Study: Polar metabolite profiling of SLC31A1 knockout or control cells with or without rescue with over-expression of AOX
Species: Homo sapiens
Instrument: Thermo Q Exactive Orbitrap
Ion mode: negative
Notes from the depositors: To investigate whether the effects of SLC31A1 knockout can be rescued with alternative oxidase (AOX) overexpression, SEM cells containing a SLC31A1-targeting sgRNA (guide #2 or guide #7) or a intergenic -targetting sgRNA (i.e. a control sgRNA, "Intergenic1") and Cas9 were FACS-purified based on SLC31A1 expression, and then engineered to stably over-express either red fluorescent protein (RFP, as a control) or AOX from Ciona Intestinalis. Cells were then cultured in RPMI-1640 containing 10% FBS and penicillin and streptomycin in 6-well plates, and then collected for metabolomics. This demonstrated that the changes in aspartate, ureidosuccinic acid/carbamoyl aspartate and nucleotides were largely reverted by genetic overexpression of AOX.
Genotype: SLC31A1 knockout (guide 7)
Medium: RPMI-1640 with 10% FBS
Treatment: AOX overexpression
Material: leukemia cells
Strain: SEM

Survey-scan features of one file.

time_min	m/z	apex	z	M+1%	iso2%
7.36	105.015	1.8e5	-	-	-
7.36	121.041	1.2e5	-	-	-
7.36	152.036	1.2e5	-	-	-
7.36	475.090	1.2e5	-	-	-
7.36	404.045	9.0e4	-	-	-
7.36	784.155	8.9e4	-	-	-
7.39	183.000	3.6e5	-	-	-
7.39	168.013	1.1e5	-	-	-
7.39	139.051	7.3e4	-	-	-
7.41	474.087	1.3e5	1	43	-
7.41	503.087	7.3e4	-	-	-
7.41	102.020	3.6e5	-	-	-
7.41	283.264	2.2e5	-	-	-
7.41	258.034	1.8e5	-	-	-
7.41	398.059	1.1e5	-	-	-
7.41	251.998	9.1e4	-	-	-
7.41	143.072	8.5e4	-	-	-
7.41	112.040	7.8e4	-	-	-
7.44	112.988	6.8e5	-	-	-
7.44	157.124	3.2e5	-	-	-
7.44	401.057	2.5e5	-	-	-
7.44	199.991	1.7e5	-	-	-
7.44	185.112	9.2e4	-	-	-
7.44	115.059	7.9e4	-	-	-
7.46	162.041	8.4e5	-	-	-
7.46	229.036	2.7e5	-	-	-
7.46	96.977	1.3e5	-	-	-
7.46	523.075	1.0e5	-	-	-
7.46	471.100	9.6e4	-	-	-
7.46	84.009	9.2e4	-	-	-
7.46	233.067	8.6e4	-	-	-
7.49	479.085	3.2e5	-	-	-
7.49	98.025	2.3e5	-	-	-
7.49	88.988	2.1e5	-	-	-
7.49	325.998	1.8e5	-	-	-
7.49	593.119	1.4e5	-	-	-
7.49	419.065	1.4e5	-	-	-
7.49	176.028	1.3e5	-	-	-
7.49	272.944	1.2e5	-	-	-
7.49	139.005	1.2e5	-	-	-
7.49	407.064	1.0e5	-	-	-
7.49	387.058	9.0e4	-	-	-
7.49	270.946	8.7e4	-	-	-
7.49	408.059	8.5e4	-	-	-
7.49	139.998	7.7e4	-	-	-
7.49	176.020	7.2e4	-	-	-
7.51	403.062	2.4e5	-	-	-
7.51	164.989	5.1e5	-	-	-
7.51	366.997	2.8e5	-	-	-
7.51	375.057	2.0e5	-	-	-
7.51	171.139	1.5e5	-	-	-
7.51	381.032	1.3e5	-	-	-
7.51	437.074	1.1e5	-	-	-
7.51	293.069	8.1e4	-	-	-
7.51	260.050	7.6e4	-	-	-
7.53	575.108	1.8e5	-	-	-
7.53	301.057	1.2e5	-	-	-
7.53	505.065	1.0e5	-	-	-
7.54	87.009	1.2e6	-	-	-
7.54	218.031	4.8e5	-	-	-
7.54	127.999	3.4e5	-	-	-
7.54	382.064	3.0e5	-	-	-
7.54	445.100	1.9e5	-	-	-
7.54	74.025	1.8e5	-	-	-
7.54	197.977	1.5e5	-	-	-
7.54	135.057	1.4e5	-	-	-
7.54	341.975	1.2e5	-	-	-
7.54	347.062	1.0e5	-	-	-
7.54	276.073	9.1e4	-	-	-
7.54	325.068	8.4e4	-	-	-
7.54	171.067	8.4e4	-	-	-
7.56	106.996	5.0e5	-	-	-
7.56	110.025	2.8e5	-	-	-
7.56	219.176	2.5e5	-	-	-
7.56	93.035	1.9e5	-	-	-
7.56	381.079	1.2e5	-	-	-
7.56	129.031	1.0e5	-	-	-
7.56	305.069	7.6e4	-	-	-
7.56	109.029	7.6e4	-	-	-
7.58	390.049	1.5e5	-	-	-
7.59	80.965	1.2e6	-	-	-
7.59	432.084	4.5e5	-	-	-
7.59	262.057	2.0e5	-	-	-
7.59	237.125	1.4e5	-	-	-
7.59	349.059	1.4e5	-	-	-
7.59	248.078	1.3e5	-	-	-
7.59	151.997	1.3e5	-	-	-
7.59	571.077	1.1e5	1	22	-
7.59	142.051	9.4e4	-	-	-
7.59	272.089	9.0e4	-	-	-
7.59	405.048	8.1e4	-	-	-
7.59	467.068	8.1e4	-	-	-
7.59	431.065	8.0e4	-	-	-
7.61	378.050	3.1e5	-	-	-
7.61	234.062	1.5e5	-	-	-
7.61	138.002	1.4e6	-	-	-
7.61	362.042	5.2e5	-	-	-
7.61	364.041	3.0e5	-	-	-
7.61	189.052	2.5e5	-	-	-
7.61	380.053	2.3e5	-	-	-
7.61	351.075	1.6e5	-	-	-
7.61	379.070	1.4e5	-	-	-
7.61	160.025	1.3e5	-	-	-
7.61	87.045	1.3e5	-	-	-
7.61	192.040	1.1e5	-	-	-
7.61	478.073	8.6e4	-	-	-
7.61	494.084	8.1e4	-	-	-
7.61	170.046	8.0e4	-	-	-
7.61	351.039	7.2e4	-	-	-
7.61	297.883	7.1e4	-	-	-
7.64	112.988	5.4e5	-	-	-
7.64	165.020	3.4e5	-	-	-
7.64	86.025	2.8e5	-	-	-
7.64	124.988	1.7e5	-	-	-
7.64	118.015	1.6e5	-	-	-
7.64	100.988	1.1e5	-	-	-
7.64	229.959	9.9e4	-	-	-
7.66	477.070	3.0e5	-	-	-
7.66	495.081	1.8e5	1	16	-
7.66	475.054	1.0e5	-	-	-
7.66	262.018	7.8e4	-	-	-
7.66	381.049	8.6e5	1	12	-
7.66	389.074	6.9e5	1	17	-
7.66	391.089	6.9e5	1	21	-
7.66	319.068	5.0e5	-	-	-
7.66	174.013	4.9e5	1	16	-
7.66	363.075	4.7e5	1	15	-
7.66	276.041	4.6e5	-	-	-
7.66	362.055	4.3e5	-	-	-
7.66	419.085	3.9e5	1	21	-
7.66	91.022	3.2e5	-	-	-
7.66	353.009	2.9e5	1	16	-
7.66	376.051	2.7e5	-	-	-
7.66	295.068	2.4e5	1	20	-
7.66	449.075	2.1e5	-	-	-
7.66	331.049	2.0e5	-	-	-
7.66	380.066	1.7e5	-	-	-
7.66	361.058	1.6e5	-	-	-
7.66	395.064	1.6e5	-	-	-
7.66	459.100	1.6e5	-	-	-
7.66	173.046	1.5e5	-	-	-
7.66	377.054	1.5e5	-	-	-
7.66	465.070	1.5e5	-	-	-
7.66	362.079	1.4e5	-	-	-
7.66	130.051	1.4e5	-	-	-
7.66	197.977	1.3e5	-	-	-
7.66	128.983	1.2e5	-	-	-
7.66	345.028	1.2e5	-	-	-
7.66	129.092	1.0e5	-	-	-
7.66	405.086	1.0e5	-	-	-
7.66	295.886	9.5e4	-	-	-
7.66	273.073	9.1e4	-	-	-
7.66	423.096	9.1e4	-	-	-
7.66	161.046	8.7e4	-	-	-
7.66	476.073	8.2e4	-	-	-
7.66	344.979	8.0e4	-	-	-
7.69	191.056	4.3e5	-	-	-
7.69	223.046	2.9e5	-	-	-
7.69	111.020	2.4e5	-	-	-
7.69	95.980	2.3e5	-	-	-
7.69	283.068	1.9e5	-	-	-
7.69	100.040	1.9e5	-	-	-
7.69	179.056	1.8e5	-	-	-
7.69	266.999	1.5e5	-	-	-
7.69	145.051	1.3e5	-	-	-
7.69	110.991	1.3e5	-	-	-
7.69	230.987	7.5e4	-	-	-
7.69	318.052	7.3e4	-	-	-
7.71	201.041	1.0e6	-	-	-
7.71	160.992	4.7e5	-	-	-
7.71	133.014	4.3e5	-	-	-
7.71	76.970	3.9e5	-	-	-
7.71	349.015	2.0e5	-	-	-
7.71	305.024	1.2e5	-	-	-
7.71	247.994	9.9e4	-	-	-
7.71	357.058	9.4e4	-	-	-
7.71	433.064	8.3e4	-	-	-
7.71	370.064	7.8e4	-	-	-
7.71	350.018	7.8e4	-	-	-
7.71	402.992	7.6e4	-	-	-
7.71	388.090	7.2e4	-	-	-
7.73	249.062	6.6e5	1	11	-
7.73	421.080	8.4e4	-	-	-
7.74	287.053	4.0e5	1	11	-
7.74	425.095	3.1e5	-	-	-
7.74	189.022	1.8e5	-	-	-
7.74	148.033	1.7e5	-	-	-
7.74	365.073	1.6e5	-	-	-
7.74	204.052	1.5e5	-	-	-
7.74	447.077	1.2e5	-	-	-
7.74	211.025	8.2e4	-	-	-
7.76	335.011	1.3e5	-	-	-
7.76	258.023	1.4e5	-	-	-
7.76	227.202	1.2e5	-	-	-
7.76	397.009	1.1e5	-	-	-
7.76	397.063	9.7e4	-	-	-
7.76	229.997	8.2e4	-	-	-
7.76	266.002	7.2e4	-	-	-
7.78	335.002	1.7e5	-	-	-
7.78	335.086	1.4e5	-	-	-
